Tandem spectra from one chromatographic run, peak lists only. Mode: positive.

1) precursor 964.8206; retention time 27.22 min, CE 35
{"ms2": [[922.237, 100], [673.941, 38]]}

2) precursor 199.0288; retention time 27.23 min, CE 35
{"ms2": [[158.003, 100], [111.032, 51], [82.906, 48], [180.999, 47], [69.057, 34], [106.968, 31], [121.016, 23], [70.084, 15], [115.151, 13], [113.872, 12], [171.014, 12], [98.001, 11], [153.063, 10], [140.132, 10], [140.815, 9], [93.872, 9], [152.072, 8], [107.931, 6]]}

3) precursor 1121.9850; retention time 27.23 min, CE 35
{"ms2": [[989.878, 100], [778.020, 52], [890.987, 50], [666.148, 35], [779.223, 34], [991.235, 32], [878.015, 25], [678.173, 17], [766.269, 16], [542.440, 8]]}

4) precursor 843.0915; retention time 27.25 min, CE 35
{"ms2": [[833.999, 100], [733.414, 60], [657.419, 35], [824.891, 33], [818.032, 24], [304.349, 14], [805.546, 14], [725.796, 11], [798.581, 9], [825.656, 9], [828.421, 9]]}

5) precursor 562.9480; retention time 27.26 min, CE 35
{"ms2": [[516.973, 100], [471.218, 33], [521.351, 13], [414.799, 12], [437.198, 8]]}

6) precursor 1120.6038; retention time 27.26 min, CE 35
{"ms2": [[990.457, 100], [1102.533, 70], [989.186, 57]]}

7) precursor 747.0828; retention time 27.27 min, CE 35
{"ms2": [[632.760, 100], [685.662, 90], [342.748, 61], [729.174, 59]]}

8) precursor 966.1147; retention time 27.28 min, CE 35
{"ms2": [[919.422, 100], [347.248, 26]]}

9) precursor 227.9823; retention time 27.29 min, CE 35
{"ms2": [[186.904, 100], [172.062, 3], [209.167, 3], [169.134, 3], [185.080, 3], [182.207, 3], [183.882, 2], [81.059, 2], [204.934, 1], [209.884, 1]]}

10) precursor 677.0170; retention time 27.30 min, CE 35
{"ms2": [[252.888, 100], [659.016, 46], [622.315, 42], [539.411, 25]]}

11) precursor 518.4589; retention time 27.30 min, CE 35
{"ms2": [[476.994, 100], [499.983, 92], [516.891, 54], [500.684, 50], [471.701, 44]]}

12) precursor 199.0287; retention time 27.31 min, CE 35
{"ms2": [[157.919, 100], [97.026, 43], [110.968, 31], [108.018, 27], [82.946, 23], [162.996, 21], [106.956, 19], [152.925, 14], [128.097, 11], [154.095, 9], [109.107, 9], [85.936, 8], [80.992, 8], [170.809, 7], [121.108, 7], [94.129, 7], [95.128, 7], [121.967, 6]]}

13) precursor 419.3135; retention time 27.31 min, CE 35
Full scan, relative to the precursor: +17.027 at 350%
{"ms2": [[274.744, 100], [378.250, 49], [292.981, 36], [149.023, 33], [390.057, 23], [354.846, 14], [398.987, 12], [373.962, 11], [401.299, 11], [410.801, 11], [404.349, 8], [332.981, 8], [365.691, 8], [388.402, 7], [311.304, 5], [279.127, 4], [275.344, 3], [166.858, 2]]}

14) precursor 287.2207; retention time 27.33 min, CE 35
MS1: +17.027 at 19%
{"ms2": [[269.161, 100], [241.126, 26], [246.037, 26], [199.124, 24], [245.255, 15], [244.075, 15], [251.123, 15], [148.971, 14], [270.093, 12], [242.922, 12], [224.964, 12], [160.019, 11], [259.030, 11], [191.210, 11], [223.088, 10], [229.251, 8], [205.250, 6], [153.183, 5]]}

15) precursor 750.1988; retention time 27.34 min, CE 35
{"ms2": [[713.298, 100], [729.308, 45], [703.788, 22], [732.565, 17], [724.346, 7], [357.361, 6]]}

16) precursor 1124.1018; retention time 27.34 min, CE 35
{"ms2": [[964.910, 100], [860.178, 57], [990.089, 43], [595.375, 13], [774.779, 12]]}

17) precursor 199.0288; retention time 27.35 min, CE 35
{"ms2": [[157.951, 100], [181.223, 42], [107.039, 29], [96.949, 27], [171.024, 22], [80.957, 17], [128.008, 17], [137.168, 15], [134.945, 14], [68.955, 12], [108.970, 11], [121.045, 11], [92.998, 10], [139.052, 9], [82.920, 9], [111.846, 9], [140.053, 8], [94.902, 8]]}

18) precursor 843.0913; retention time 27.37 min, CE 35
{"ms2": [[835.124, 100], [641.971, 30]]}

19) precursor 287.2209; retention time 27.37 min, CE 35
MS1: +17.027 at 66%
{"ms2": [[269.035, 100], [246.026, 40], [198.993, 28], [177.088, 22], [222.916, 14], [238.868, 11], [224.768, 9], [123.930, 6], [248.859, 6], [136.990, 6], [270.266, 6], [241.959, 5], [245.091, 5], [148.968, 5], [213.207, 5], [242.889, 5], [172.925, 5], [189.169, 3]]}

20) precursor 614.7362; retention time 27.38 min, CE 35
{"ms2": [[594.537, 100], [225.840, 94]]}

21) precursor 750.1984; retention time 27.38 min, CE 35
{"ms2": [[708.738, 100], [327.291, 71], [732.747, 68], [724.333, 43], [731.305, 37], [695.721, 37], [682.860, 24]]}

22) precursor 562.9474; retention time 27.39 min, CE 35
{"ms2": [[542.271, 100], [518.478, 78], [475.865, 39], [557.566, 36], [521.880, 34], [495.214, 34], [526.785, 27], [297.016, 20], [544.990, 12], [455.191, 9]]}

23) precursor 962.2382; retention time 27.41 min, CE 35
{"ms2": [[923.806, 100], [944.997, 91], [893.367, 84], [905.271, 65], [663.698, 36], [380.708, 27], [532.143, 26], [944.010, 20]]}

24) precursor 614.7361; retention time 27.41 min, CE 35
{"ms2": [[596.907, 100], [596.079, 92], [578.740, 64], [573.811, 42], [355.135, 27], [570.983, 25], [501.064, 17], [593.296, 13]]}

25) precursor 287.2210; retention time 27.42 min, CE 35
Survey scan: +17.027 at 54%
{"ms2": [[269.293, 100], [213.166, 26], [199.081, 23], [229.288, 18], [225.001, 16], [230.930, 16], [174.791, 13], [227.179, 13], [189.044, 9], [251.187, 8], [191.222, 8], [214.188, 7], [217.074, 6], [132.902, 6], [173.104, 6], [268.190, 5], [147.152, 5], [160.077, 5]]}

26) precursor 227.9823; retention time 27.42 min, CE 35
{"ms2": [[186.845, 100], [210.006, 4], [140.085, 2], [136.002, 2], [97.135, 1], [109.124, 1], [107.141, 1]]}

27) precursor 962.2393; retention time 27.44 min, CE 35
{"ms2": [[908.557, 100], [888.369, 73], [393.209, 67], [658.487, 38]]}

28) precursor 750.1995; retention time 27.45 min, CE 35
{"ms2": [[723.389, 100], [731.722, 99], [653.712, 53], [705.871, 44], [620.752, 35]]}

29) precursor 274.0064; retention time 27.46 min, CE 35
{"ms2": [[255.154, 100], [256.216, 43], [148.901, 34], [229.964, 26], [144.923, 23], [238.300, 12], [134.953, 11], [251.168, 11], [227.871, 10], [196.897, 10], [257.292, 6], [203.122, 6], [190.954, 4], [217.043, 4]]}

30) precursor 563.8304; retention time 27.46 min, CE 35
{"ms2": [[543.214, 100], [546.049, 80], [537.344, 61], [365.694, 50], [262.956, 35], [473.480, 30], [431.513, 27], [553.856, 16]]}

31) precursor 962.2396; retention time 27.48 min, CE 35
{"ms2": [[926.553, 100], [935.566, 44], [917.272, 40], [879.257, 34], [953.638, 34], [943.883, 11]]}

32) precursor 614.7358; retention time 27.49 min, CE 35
{"ms2": [[596.689, 100], [568.051, 86], [478.122, 85], [470.382, 44], [592.505, 39], [595.576, 34], [358.181, 25]]}

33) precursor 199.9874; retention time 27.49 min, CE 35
{"ms2": [[158.920, 100], [79.900, 4], [182.058, 3], [181.122, 2], [128.119, 2], [154.121, 1], [183.036, 1], [176.977, 1], [81.068, 1], [97.092, 1]]}

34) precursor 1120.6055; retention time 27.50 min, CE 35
{"ms2": [[990.165, 100], [511.635, 35], [974.642, 24]]}

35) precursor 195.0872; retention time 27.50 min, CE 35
{"ms2": [[137.957, 100], [176.934, 15], [132.903, 11], [151.081, 6], [154.039, 6], [88.920, 3], [177.867, 3], [109.981, 3], [163.076, 2], [167.056, 2], [110.975, 2], [149.147, 2], [122.016, 2], [173.904, 2], [138.977, 1]]}

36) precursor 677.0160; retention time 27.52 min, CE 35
{"ms2": [[630.588, 100], [668.458, 89], [465.162, 70], [589.378, 47], [570.930, 42], [663.880, 18], [628.985, 16], [559.276, 16], [541.141, 11]]}

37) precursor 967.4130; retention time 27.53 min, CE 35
{"ms2": [[531.164, 100], [950.010, 60]]}

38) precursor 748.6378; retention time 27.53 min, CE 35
{"ms2": [[717.047, 100], [515.121, 64], [652.490, 28], [573.216, 11]]}

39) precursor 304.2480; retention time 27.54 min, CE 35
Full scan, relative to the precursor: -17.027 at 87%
{"ms2": [[286.914, 100], [286.201, 100], [263.027, 80], [258.875, 47], [263.877, 28], [280.744, 21], [177.116, 20], [184.991, 12], [198.775, 11], [289.167, 9], [239.048, 7], [183.094, 4], [281.758, 3], [248.986, 3], [190.092, 3], [277.024, 3]]}

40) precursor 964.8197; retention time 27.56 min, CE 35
{"ms2": [[774.866, 100], [408.469, 19]]}

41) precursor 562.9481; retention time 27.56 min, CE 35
{"ms2": [[440.540, 100], [522.171, 87], [545.110, 55], [309.882, 46], [409.039, 38], [520.030, 32], [520.736, 28], [342.300, 19], [473.105, 19], [530.577, 12], [527.237, 11], [544.151, 9], [452.323, 7]]}

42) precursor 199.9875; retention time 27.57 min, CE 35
{"ms2": [[158.901, 100], [182.046, 4], [177.100, 2], [157.137, 2], [84.018, 1], [128.118, 1]]}

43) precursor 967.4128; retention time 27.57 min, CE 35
{"ms2": [[911.634, 100], [878.729, 94], [621.941, 87], [524.140, 41], [327.843, 23], [895.589, 23], [884.848, 15]]}

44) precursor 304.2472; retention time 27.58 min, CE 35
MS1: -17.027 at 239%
{"ms2": [[262.828, 100], [287.133, 81], [258.950, 35], [246.305, 17], [268.942, 16], [263.931, 12], [247.083, 11], [284.020, 11], [296.191, 6], [261.997, 6], [251.013, 6], [277.128, 5], [249.161, 5], [188.985, 4], [218.753, 4], [272.733, 4], [199.016, 2], [227.018, 2]]}

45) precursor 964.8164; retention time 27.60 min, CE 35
{"ms2": [[613.310, 100], [572.827, 62], [800.567, 33], [482.539, 17]]}

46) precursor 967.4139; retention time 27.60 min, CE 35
{"ms2": [[949.741, 100], [920.413, 82], [930.932, 80], [929.532, 68]]}

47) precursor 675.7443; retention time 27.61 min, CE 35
{"ms2": [[648.690, 100], [658.346, 88], [457.677, 31]]}

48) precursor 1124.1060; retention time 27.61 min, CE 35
{"ms2": [[369.246, 100], [299.768, 87], [1114.173, 42], [845.356, 21]]}

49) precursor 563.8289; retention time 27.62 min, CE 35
{"ms2": [[541.805, 100], [529.730, 84], [429.058, 61], [535.786, 57], [543.347, 36], [491.246, 32], [451.199, 27], [458.050, 27], [522.652, 25], [504.844, 24], [545.255, 24], [533.829, 22], [520.915, 12], [533.050, 7]]}

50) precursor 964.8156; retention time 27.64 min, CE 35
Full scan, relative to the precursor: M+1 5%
{"ms2": [[945.553, 100], [535.634, 53], [511.618, 51], [855.506, 34], [497.903, 32], [544.617, 25]]}

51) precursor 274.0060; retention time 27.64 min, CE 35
{"ms2": [[233.024, 100], [191.166, 52], [217.024, 51], [102.012, 49], [257.019, 37], [163.016, 30], [158.037, 30], [149.142, 25], [246.307, 25], [164.072, 22], [171.049, 21], [201.974, 20], [177.930, 18], [183.835, 18], [190.100, 17], [177.144, 15], [146.929, 15], [215.794, 13]]}

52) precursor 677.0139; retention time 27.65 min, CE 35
{"ms2": [[632.030, 100], [648.661, 30], [556.352, 28], [658.780, 27]]}

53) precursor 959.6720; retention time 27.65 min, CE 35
{"ms2": [[305.809, 100], [883.806, 73], [923.855, 18]]}

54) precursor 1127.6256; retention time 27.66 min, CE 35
{"ms2": [[1034.051, 100], [687.612, 86], [328.379, 51], [1022.582, 32]]}

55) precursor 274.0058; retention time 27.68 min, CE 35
{"ms2": [[188.988, 100], [232.986, 99], [213.949, 96], [217.107, 77], [203.017, 74], [255.242, 70], [199.129, 52], [148.117, 51], [209.964, 42], [173.092, 42], [245.203, 42], [255.958, 39], [215.251, 39], [204.016, 31], [232.056, 24], [164.203, 22], [162.976, 20], [213.213, 20]]}

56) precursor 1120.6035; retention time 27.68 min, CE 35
{"ms2": [[678.379, 100], [990.139, 45], [514.678, 22]]}

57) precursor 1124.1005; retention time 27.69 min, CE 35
{"ms2": [[467.559, 100], [992.110, 91], [1083.649, 87], [767.111, 87]]}

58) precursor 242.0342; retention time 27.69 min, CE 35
{"ms2": [[200.933, 100], [224.114, 20], [226.036, 11], [222.783, 11], [214.052, 9], [141.043, 8], [157.087, 7], [171.122, 7], [206.911, 5], [212.060, 5], [158.163, 4], [120.859, 4], [171.866, 3], [206.264, 3], [225.141, 3], [121.970, 2]]}

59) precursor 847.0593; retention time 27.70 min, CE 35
{"ms2": [[818.984, 100], [835.816, 52], [740.781, 11], [716.287, 11]]}

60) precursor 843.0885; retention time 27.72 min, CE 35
{"ms2": [[787.835, 100]]}

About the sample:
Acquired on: LTQ-FT (Thermo Fisher Scientific)
Sample: a blank or control run
Data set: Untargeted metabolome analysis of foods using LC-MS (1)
